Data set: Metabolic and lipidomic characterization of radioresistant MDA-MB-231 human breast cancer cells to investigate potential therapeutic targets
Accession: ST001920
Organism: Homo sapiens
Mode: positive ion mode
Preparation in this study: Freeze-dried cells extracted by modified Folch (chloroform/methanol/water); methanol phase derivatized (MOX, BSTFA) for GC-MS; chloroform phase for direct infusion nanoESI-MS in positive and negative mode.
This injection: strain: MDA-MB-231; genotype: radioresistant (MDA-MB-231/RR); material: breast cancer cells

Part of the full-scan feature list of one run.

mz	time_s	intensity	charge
703.4	55	2.7e4	-
897.0	55	2.1e4	-
648.5	55	2.0e4	-
1014.4	55	3.0e4	-
628.3	55	2.4e4	-
783.7	55	2.4e4	-
747.4	55	2.1e4	-
806.7	55	2.1e4	-
824.6	55	3.3e4	-
816.8	55	2.9e4	-
792.4	55	2.4e4	-
622.6	55	2.1e4	-
1039.9	55	2.1e4	1
719.4	55	2.0e4	-
850.0	55	1.9e4	-
595.4	55	3.0e4	-
720.0	55	2.6e4	-
718.6	55	2.1e4	-
836.8	55	1.9e4	-
816.4	55	3.2e4	-
627.0	55	2.9e4	-
774.6	55	2.8e4	-
641.2	55	2.4e4	-
704.2	55	2.1e4	-
750.2	55	1.9e4	-
523.0	55	1.9e4	-
608.2	55	2.8e4	-
825.1	55	2.7e4	-
643.2	55	2.3e4	-
720.8	55	2.2e4	-
630.8	56	2.8e4	-
675.9	56	2.6e4	1
1008.1	56	2.3e4	-
640.9	56	2.1e4	-
796.4	56	1.9e4	-
616.1	56	1.9e4	-
816.9	56	3.6e4	-
762.5	56	3.0e4	-
796.9	56	2.6e4	-
624.5	56	2.5e4	-
834.5	56	2.4e4	-
1041.9	56	2.3e4	-
746.5	56	3.1e4	1
733.5	56	2.9e4	-
758.0	56	2.7e4	-
833.5	56	2.5e4	-
1168.3	56	2.2e4	1
643.0	56	2.0e4	-
794.5	56	2.0e4	-
766.5	56	2.0e4	-
752.3	56	1.9e4	-
592.6	56	3.2e4	-
734.5	56	2.9e4	1
768.6	56	2.6e4	-
632.8	56	2.4e4	-
718.5	56	2.0e4	-
1014.7	56	1.9e4	-
808.3	56	2.8e4	-
820.4	56	2.7e4	1
576.9	56	2.1e4	-
984.9	56	2.1e4	-
986.3	56	2.0e4	-
615.1	56	2.9e4	-
775.9	56	2.7e4	-
777.4	56	2.3e4	1
1064.9	56	2.2e4	-
705.5	56	2.2e4	-
894.7	56	2.0e4	-
576.6	56	2.8e4	-
563.4	56	2.4e4	-
617.2	56	2.2e4	-
686.1	56	2.1e4	-
631.4	56	2.0e4	-
1168.6	56	2.1e4	-
596.0	56	2.1e4	-
628.9	56	2.0e4	-
828.1	57	2.5e4	-
1036.0	57	2.4e4	-
590.8	57	2.2e4	-
721.4	57	2.1e4	-
827.6	57	2.0e4	-
688.2	57	1.9e4	-
812.5	57	1.9e4	-
768.4	57	3.0e4	-
744.5	57	2.5e4	-
595.8	57	2.2e4	-
774.2	57	2.1e4	-
706.6	57	2.0e4	-
833.8	57	1.9e4	-
798.5	57	2.8e4	-
600.5	57	2.3e4	-
806.4	57	2.2e4	-
814.0	57	2.1e4	-
707.5	57	2.1e4	-
685.5	57	2.0e4	-
813.6	57	1.9e4	-
735.6	57	1.9e4	-
837.0	57	1.9e4	-
613.0	57	3.1e4	-
810.4	57	2.7e4	-
